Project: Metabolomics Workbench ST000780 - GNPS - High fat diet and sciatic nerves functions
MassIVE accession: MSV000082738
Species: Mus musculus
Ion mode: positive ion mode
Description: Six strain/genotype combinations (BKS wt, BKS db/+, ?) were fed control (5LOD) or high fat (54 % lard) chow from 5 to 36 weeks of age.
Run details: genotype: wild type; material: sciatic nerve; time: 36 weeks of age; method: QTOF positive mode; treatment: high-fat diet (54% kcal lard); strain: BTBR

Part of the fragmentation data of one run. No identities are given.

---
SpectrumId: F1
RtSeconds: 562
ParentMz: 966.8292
masses: [264.2682,530.5283,548.5392,948.8206,966.8237]
heights: [8.7,6.2,15.9,100.0,57.4]

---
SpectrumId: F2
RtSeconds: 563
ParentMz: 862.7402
masses: [184.0734,547.4682,549.4805,549.4999,551.5048,563.4644,565.4797,573.4854,575.5053,577.5167,589.4816,591.4963,591.5861,603.5332,617.5134,675.6111,676.6226,677.6343,680.6360,689.6444,690.6322,719.6855,720.6860,721.6907,804.6490,804.7175,827.7108,845.7188,852.6324,852.7094,862.7353]
heights: [3.2,1.3,1.9,1.3,2.6,11.9,5.5,1.1,17.0,4.6,29.9,8.4,0.9,4.2,2.2,1.7,1.3,10.6,1.3,6.6,1.4,2.2,1.1,5.7,1.5,1.3,1.8,18.2,2.2,0.9,100.0]

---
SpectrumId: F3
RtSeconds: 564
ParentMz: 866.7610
masses: [549.4866,551.5020,575.5027,577.5176,593.5092,683.5965,807.5859,831.7415,837.6830,849.7538,866.7721]
heights: [38.7,40.6,100.0,63.1,5.2,5.7,11.4,28.0,3.9,16.4,53.6]

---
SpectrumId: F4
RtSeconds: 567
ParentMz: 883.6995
masses: [184.0730,711.6237,835.6126,872.7090,873.7138,883.7027]
heights: [11.2,6.6,13.3,100.0,4.9,32.3]

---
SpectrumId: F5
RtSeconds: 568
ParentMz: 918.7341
masses: [339.2909,465.3593,491.3735,573.4854,575.5059,599.5040,601.5175,603.5325,605.5443,617.5142,618.5174,619.5228,755.6082,773.6485,831.5768,860.6976,865.7728,883.7729,901.7860]
heights: [4.4,3.4,6.2,9.0,5.4,4.3,87.3,47.7,3.2,4.0,4.4,10.6,3.9,6.5,4.0,5.1,4.1,100.0,14.6]

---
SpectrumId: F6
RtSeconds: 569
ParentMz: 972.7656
masses: [155.1066,184.0733,227.1282,239.2370,313.2738,353.2318,355.2833,381.2271,383.2419,399.2382,415.2342,437.3626,438.3689,439.3778,465.3573,467.3711,483.3655,525.3767,537.4819,609.4705,637.4734,638.4985,770.6077,785.6384,796.6265,814.6367,825.5695,830.6297,872.7089,873.7117,912.6083,928.6652,972.7683]
heights: [0.7,0.6,0.7,0.6,1.1,1.9,1.3,0.6,3.7,1.3,0.6,2.0,0.6,2.6,1.2,15.1,2.9,0.7,0.6,1.5,0.7,0.7,0.7,0.8,1.4,1.8,1.6,0.7,2.0,13.4,2.2,1.0,100.0]

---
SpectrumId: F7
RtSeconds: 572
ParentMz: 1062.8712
masses: [427.3062,600.5702,618.5778,620.5951,626.5875,644.5994,1044.8774,1062.8802]
heights: [5.8,5.7,13.5,4.9,4.7,4.2,100.0,72.7]

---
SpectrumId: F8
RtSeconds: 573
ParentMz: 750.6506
masses: [164.0075,239.2418,269.2306,313.2737,339.2852,361.2691,387.2926,390.2763,421.3289,423.3436,451.3761,453.3903,463.3760,465.3818,477.3905,479.4075,491.4077,505.4266,521.4595,549.4813,561.4893,563.4969,563.5191,565.5333,575.5017,577.5163,587.5219,609.5227,631.5568,635.5904,651.6738,707.5002,707.5242,715.6576,733.6262,750.6612]
heights: [2.6,3.0,1.6,2.5,2.1,2.2,1.9,1.8,4.7,8.1,14.8,4.2,1.8,1.8,7.3,5.5,3.1,4.8,6.0,19.9,2.7,4.6,1.7,1.6,6.8,21.9,3.2,1.6,9.6,4.5,3.3,9.1,1.7,2.0,2.4,100.0]

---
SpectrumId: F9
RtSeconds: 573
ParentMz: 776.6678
masses: [184.0726,339.2880,341.3097,385.2740,477.3882,479.4041,491.4083,503.4163,505.4220,522.5206,547.4711,561.4890,573.4894,575.5018,589.5180,591.5378,591.5710,601.5200,603.5269,635.5793,661.6128,759.6760,776.6684]
heights: [3.7,4.1,1.9,2.0,9.6,8.7,4.2,2.4,8.0,2.2,4.7,4.5,2.6,11.4,2.5,4.9,2.5,3.4,9.8,2.1,51.7,2.2,100.0]

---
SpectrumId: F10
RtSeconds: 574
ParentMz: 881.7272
masses: [59.0630,184.0732,551.5001,564.5111,576.5098,577.5137,578.5120,589.5291,590.5176,607.4869,608.4877,698.6117,698.6585,821.5983,822.5979,838.6355,864.7786,868.6707,872.7044,872.7744,873.7090,881.7299]
heights: [5.8,2.7,0.8,0.8,0.8,1.4,1.6,0.7,1.1,0.8,1.8,1.4,0.8,0.7,2.5,1.1,0.7,1.1,22.0,0.8,22.6,100.0]

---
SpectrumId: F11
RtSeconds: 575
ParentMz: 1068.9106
masses: [184.0730,195.0367,602.5811,872.7084,873.7121,874.7148,1033.8813,1050.8727,1051.8903,1058.8556]
heights: [6.2,5.0,4.5,4.8,25.7,100.0,4.9,3.1,3.7,9.1]

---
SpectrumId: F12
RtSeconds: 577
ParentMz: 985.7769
masses: [59.0627,100.1126,184.0697,297.0117,504.3395,605.5361,617.2667,689.6447,703.6196,703.6845,866.7095,867.7411,872.7300,886.7162,888.7507,898.7285,925.6412,925.6863,927.7903,968.7187,968.7978,985.7812]
heights: [3.1,0.6,1.5,0.9,1.4,0.8,1.6,0.8,0.9,0.8,0.7,0.9,0.9,11.6,0.9,0.8,1.4,2.2,1.0,1.0,1.0,100.0]

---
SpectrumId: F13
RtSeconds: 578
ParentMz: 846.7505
masses: [100.1129,184.0731,661.6104,788.6136,811.6785]
heights: [4.0,30.7,100.0,4.3,5.4]

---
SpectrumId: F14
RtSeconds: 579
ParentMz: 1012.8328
masses: [265.2520,313.2741,339.2901,383.2807,391.2801,401.2903,409.2913,427.3023,429.3188,549.4870,551.5011,569.5135,576.5639,577.5174,584.5588,594.5803,595.5221,612.5900,622.6096,640.6227,977.8559,994.8658,995.8708]
heights: [4.6,46.9,11.1,3.1,3.4,8.7,6.2,23.7,4.5,6.9,51.0,4.2,3.1,23.5,4.9,55.0,3.4,100.0,10.9,25.6,16.8,17.2,7.5]

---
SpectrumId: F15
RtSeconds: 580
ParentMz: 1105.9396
masses: [626.5851,628.5986,644.5943,1029.8843,1047.8997,1070.8901,1088.9021,1105.9460]
heights: [5.7,2.9,4.0,20.5,4.6,86.2,44.5,100.0]

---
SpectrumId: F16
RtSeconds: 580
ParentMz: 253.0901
masses: [59.0633,116.9684,134.9790,195.0371,253.0905]
heights: [42.7,73.2,5.3,100.0,8.4]

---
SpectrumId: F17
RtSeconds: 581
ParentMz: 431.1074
masses: [116.9673,134.9782,195.0356,237.0828,431.1076]
heights: [17.7,3.2,63.9,100.0,7.9]

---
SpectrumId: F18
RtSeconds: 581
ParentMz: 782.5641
masses: [86.0930,100.1142,146.9819,184.0720,264.2695,265.2506,282.2812,339.2911,425.3967,467.2503,577.5049,577.5450,590.5854,590.6027,599.4963,599.5402,599.5753,602.5596,602.5856,604.5915,620.5925,620.6167,641.5905,684.5870,689.6393,723.4855,747.6028,747.6300,748.5296,764.6065,764.6581,782.5597]
heights: [0.6,1.6,1.8,3.2,2.7,1.1,1.3,7.9,10.7,0.6,2.3,0.8,1.0,0.7,6.3,0.8,1.3,1.2,4.2,0.7,3.1,0.5,0.5,0.7,13.8,8.8,0.7,0.6,0.6,0.8,0.6,100.0]

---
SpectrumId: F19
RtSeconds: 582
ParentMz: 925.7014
masses: [217.0155,485.3664,597.4780,654.4901,656.4993,683.5166,723.5523,725.5738,730.6290,731.6314,737.5698,738.5712,739.5803,740.5920,740.6588,765.5942,766.6089,767.5807,768.5844,769.5917,771.6082,779.6157,780.6230,781.6276,783.5735,785.5950,794.5936,795.6091,811.6068,821.6714,825.6175,851.7211,865.7092,867.6638,879.7055]
heights: [3.1,3.0,3.8,8.1,13.0,4.0,5.6,8.9,3.0,13.1,3.6,15.2,4.5,20.6,4.0,4.7,10.9,22.9,6.4,100.0,3.0,20.1,50.3,13.6,6.7,3.5,3.0,10.7,3.5,3.2,68.9,3.4,3.3,4.4,42.8]

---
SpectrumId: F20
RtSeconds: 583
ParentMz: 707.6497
masses: [184.0744,185.0755,293.3085,339.2857,339.3100,422.3675,424.4003,425.3944,592.5203,689.6409,689.7034]
heights: [16.6,3.6,3.6,21.4,5.3,3.3,3.3,44.0,5.1,100.0,5.5]

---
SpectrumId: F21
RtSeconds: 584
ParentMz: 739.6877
masses: [59.0621,59.0725,264.2732,265.2666,437.3695,438.3571,439.3742,440.3628,440.3954,465.3878,466.3980,468.3857,523.4762,524.5084,551.5051,552.4716,552.5002,578.5052,580.5335,606.5659,680.4702,704.5620,722.4858,729.6257,729.6375,729.6497]
heights: [100.0,20.7,22.8,15.2,53.8,24.5,19.6,19.6,24.5,89.8,50.1,25.3,10.7,5.4,27.5,16.5,95.0,22.5,22.5,57.6,6.1,6.2,12.6,6.3,22.1,19.0]

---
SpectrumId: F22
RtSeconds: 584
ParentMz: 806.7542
masses: [59.0635,100.1129,184.0730,321.2014,506.4304,507.4308,508.4424,509.4523,517.4249,533.4486,534.4456,534.4648,535.4554,535.4785,547.4725,549.4739,574.4924,575.4960,602.5279,605.5472,689.6385,691.6459,746.5786,746.6016,771.6652,789.6237,806.7520]
heights: [5.3,22.4,9.5,3.1,5.8,3.7,6.9,6.3,3.9,2.6,2.6,4.6,2.4,2.4,2.9,2.4,3.8,7.4,2.9,3.7,3.2,76.8,2.3,2.6,2.5,2.5,100.0]

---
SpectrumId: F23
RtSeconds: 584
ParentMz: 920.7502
masses: [262.2293,313.2729,339.2878,439.3768,465.3555,467.3716,475.3755,477.3916,479.4110,491.3733,493.3882,501.3926,503.4106,507.3701,573.4861,574.4955,575.5014,577.5181,601.5169,603.5316,605.5479,621.5403,651.5398,720.6140,735.6328,745.5976,757.6290,763.6301,764.6375,774.6580,775.6666,808.6362,820.6708,885.7862,903.7960,920.7529]
heights: [2.5,1.3,1.2,1.5,7.1,7.9,2.0,4.6,2.4,10.4,6.2,6.4,3.6,1.6,2.7,2.3,26.0,2.9,12.4,28.8,7.2,1.5,3.3,2.5,8.1,1.4,8.3,2.9,8.2,2.6,12.8,1.1,1.4,14.7,3.7,100.0]

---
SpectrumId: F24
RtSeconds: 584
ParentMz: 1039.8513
masses: [264.2686,602.5854,603.5883,620.5955,621.5995,1021.8781]
heights: [3.4,6.1,10.2,6.5,11.2,100.0]

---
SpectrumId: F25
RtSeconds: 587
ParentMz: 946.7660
masses: [262.2302,339.2930,381.3006,447.3453,462.3692,465.3945,491.3729,493.3871,501.3932,502.4010,503.4095,505.4257,507.3663,509.3818,531.4048,533.4164,599.5028,600.5101,601.5178,603.5298,617.5155,677.5555,744.6250,746.6277,761.6500,771.6143,773.6304,783.6469,784.6616,789.6473,790.6533,800.6705,801.6813,846.6843,888.7336,946.7678]
heights: [2.1,1.5,1.1,1.2,1.2,1.8,14.8,13.0,5.5,1.4,6.4,3.5,2.1,1.2,1.3,1.8,2.8,2.4,25.2,3.5,1.5,3.0,1.2,1.7,9.3,2.1,1.5,8.2,1.2,4.2,9.5,2.5,11.0,1.2,1.4,100.0]

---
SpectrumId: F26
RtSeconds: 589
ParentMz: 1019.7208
masses: [116.9678,195.0356,1019.7286]
heights: [4.4,100.0,66.6]

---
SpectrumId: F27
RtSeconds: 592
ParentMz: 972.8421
masses: [195.0356,196.0379,239.2361,281.2785,285.2432,313.2714,383.2761,401.2901,429.3260,493.3797,509.4949,517.3877,519.4163,527.5069,529.4195,537.5240,543.3121,555.5308,597.4348,601.5209,625.4649,627.5234,713.5518,825.5454,825.5781,827.6833,847.5253,847.5476,872.7100,873.7079,895.7422,907.6558,912.5571,912.5836,912.6376,972.8300]
heights: [6.0,2.8,2.5,1.0,1.7,13.8,1.5,9.2,1.8,1.5,7.1,1.2,2.1,3.5,1.5,26.0,1.1,13.0,5.0,1.3,3.0,1.4,2.3,1.0,2.3,1.7,1.3,2.9,1.3,11.0,1.4,1.8,1.0,2.1,1.1,100.0]

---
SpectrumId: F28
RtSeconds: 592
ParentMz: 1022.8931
masses: [264.2684,576.5687,586.5897,604.6004,1004.8767,1022.8881]
heights: [8.4,4.8,7.8,13.7,100.0,26.3]

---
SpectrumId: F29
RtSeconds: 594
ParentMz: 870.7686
masses: [184.0731,261.2217,263.2333,337.2732,548.4711,549.4752,570.4623,571.4670,572.4738,573.4817,574.4888,575.4928,576.5060,596.4738,597.4817,598.4877,599.4951,600.5065,601.5129,602.5192,603.5228,835.7020,853.7185,867.9571]
heights: [10.6,3.8,3.4,3.1,3.0,3.1,6.7,29.9,46.4,93.1,45.3,48.4,3.2,5.4,17.8,35.4,63.0,15.2,36.6,5.3,6.6,11.7,100.0,4.6]

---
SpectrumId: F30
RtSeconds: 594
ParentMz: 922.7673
masses: [313.2746,437.3631,439.3753,449.3604,463.3759,465.3563,467.3719,477.3926,479.4070,481.3489,483.3644,491.3704,493.3869,503.4071,507.3729,509.3802,575.5005,576.5064,577.5161,591.4972,603.5323,651.5408,653.5576,735.6324,737.6511,745.5972,746.6205,759.6420,763.6551,764.6357,766.6508,776.6750,777.6794,863.6432,919.8041,922.7612]
heights: [1.6,1.4,1.9,1.5,1.7,4.7,12.4,3.6,2.8,2.2,1.9,5.8,13.1,5.8,5.6,4.8,15.4,1.4,18.8,2.1,5.6,2.2,2.0,3.8,3.8,1.3,2.4,1.9,1.4,1.4,3.7,2.0,8.8,1.9,1.5,100.0]

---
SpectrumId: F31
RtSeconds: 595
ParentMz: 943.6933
masses: [168.1258,195.0352,465.3647,467.3721,477.3409,491.3817,493.3584,493.3904,575.5033,576.5036,577.5142,597.4702,598.5046,603.5269,605.5576,624.5188,644.5351,645.5334,672.4711,729.5125,743.5463,746.6260,756.5588,758.5725,797.6532,798.5980,844.6688,861.6880,883.6691,883.7038,897.6669,908.7551,908.8168,926.6295,926.7852,943.6876]
heights: [3.2,57.1,5.4,3.4,3.2,4.4,2.3,6.3,4.0,2.0,13.8,2.5,6.6,4.6,4.1,3.9,2.9,2.1,6.5,2.2,2.8,7.1,6.3,2.9,2.6,4.4,7.9,10.1,6.7,3.1,2.5,3.8,2.5,2.5,1.9,100.0]

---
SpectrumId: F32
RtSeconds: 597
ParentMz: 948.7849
masses: [262.2288,265.2518,339.2895,381.3003,449.3608,463.3788,465.3915,491.3717,493.3878,503.4094,504.4167,505.4223,507.3648,509.3830,533.4184,549.4158,600.5133,601.5170,603.5319,617.5119,619.5288,677.5572,679.5704,761.6490,763.6664,771.6149,772.6424,785.6622,789.6429,790.6614,791.6644,792.6667,802.6943,803.6954,848.6892,948.7805]
heights: [1.6,1.4,2.1,1.7,1.8,2.6,3.7,10.7,22.4,10.7,2.2,5.5,7.3,5.7,2.9,1.7,1.6,18.6,21.3,3.3,1.6,2.2,2.1,5.6,4.2,2.0,2.5,4.2,1.6,2.0,1.7,4.5,2.3,11.4,1.5,100.0]

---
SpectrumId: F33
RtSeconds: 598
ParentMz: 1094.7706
masses: [184.0736,428.3105,648.6224,649.6261,650.6328,667.6416,900.7383,1059.9294,1076.9302,1077.9443,1094.7642]
heights: [5.2,3.2,4.0,7.3,6.6,3.3,100.0,3.1,51.4,3.5,29.3]

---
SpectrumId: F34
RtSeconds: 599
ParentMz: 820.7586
masses: [263.2373,519.4384,520.4434,521.4504,522.4590,523.4620,524.4747,525.4774,545.4549,546.4590,547.4667,548.4740,549.4775,550.4894,551.4929,573.4856,574.4898,575.4937,576.5052,577.5087,601.5161,602.5203,603.5244,604.5361,605.5400,785.6871,803.6992,818.0950]
heights: [3.1,9.3,26.7,44.5,58.8,59.3,6.6,6.4,8.2,26.6,55.0,87.9,100.0,9.5,11.4,13.9,51.2,74.5,29.6,39.4,3.1,14.6,24.0,3.8,6.9,4.9,28.1,5.1]

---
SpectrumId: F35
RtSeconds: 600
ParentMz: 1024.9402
masses: [195.0360,196.0395,401.2899,578.5861,596.5963,606.6170,624.6274,652.6587,1006.8854]
heights: [12.8,3.8,3.4,5.9,14.0,42.7,100.0,5.9,18.7]

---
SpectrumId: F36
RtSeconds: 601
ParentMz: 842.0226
masses: [86.0982,184.0721,505.4857,521.4628,535.4827,569.4647,575.5013,575.5272,577.5082,823.6908,823.7212,824.0412,839.3386,839.3713]
heights: [4.4,100.0,10.6,5.4,12.3,19.8,69.7,25.5,12.8,3.4,13.6,13.6,10.3,3.4]

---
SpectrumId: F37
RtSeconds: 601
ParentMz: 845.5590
masses: [237.2212,261.2214,263.2372,264.2402,311.2585,337.2735,545.4548,546.4588,547.4690,548.4716,549.4850,550.4896,571.4709,572.4736,573.4843,574.4869,575.5018,576.5046,599.5014,600.5046,601.5178,602.5201,810.7011,827.7047,828.7109,843.0273]
heights: [3.6,5.2,7.2,3.9,3.9,3.6,21.1,32.9,73.8,87.7,20.7,33.4,22.9,41.4,80.6,100.0,18.9,33.7,33.0,61.0,12.3,28.3,12.5,3.4,67.4,6.5]

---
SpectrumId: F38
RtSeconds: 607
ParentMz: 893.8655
masses: [88.0773,89.0812,573.4982,575.5042,576.3821,577.5056,577.5247,578.5133,591.5271,592.4972,593.5093,594.5350,595.4708,597.4830,604.5351,605.5333,605.5644,606.5444,619.5312,620.5346,623.5128,690.6434,828.6303,828.6628,846.6486,858.7064,875.7123,875.8433,876.7253,876.7649,876.7946,876.8079,876.8292]
heights: [9.9,4.2,4.3,8.0,4.8,4.3,3.7,12.5,4.3,3.3,6.5,6.5,4.3,3.3,8.2,3.2,3.3,7.7,13.9,16.3,10.0,19.3,3.8,16.7,3.9,13.1,100.0,4.0,11.2,19.6,4.0,5.3,5.9]

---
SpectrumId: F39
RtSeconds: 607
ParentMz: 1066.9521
masses: [184.0724,264.2690,630.6160,648.6242,872.7091,886.8561,1048.9093]
heights: [3.6,4.7,12.2,8.7,46.5,12.5,100.0]

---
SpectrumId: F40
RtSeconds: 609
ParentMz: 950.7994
masses: [227.1286,264.2478,265.2522,339.2903,381.3000,449.3621,463.3778,464.3848,465.3925,491.3732,493.3870,495.4030,503.4041,505.4235,507.3640,509.3821,577.5177,601.5145,602.5273,603.5324,605.5491,619.5306,679.5735,745.6334,748.6349,763.6691,773.6292,774.6545,791.6539,792.6733,805.7109,950.7985]
heights: [0.7,0.8,1.2,1.3,1.5,1.3,3.2,1.0,3.4,2.9,20.4,2.4,1.0,0.8,0.7,11.1,0.9,1.5,1.1,19.2,4.1,2.7,2.8,0.7,1.0,4.9,2.0,2.9,1.3,2.3,1.4,100.0]
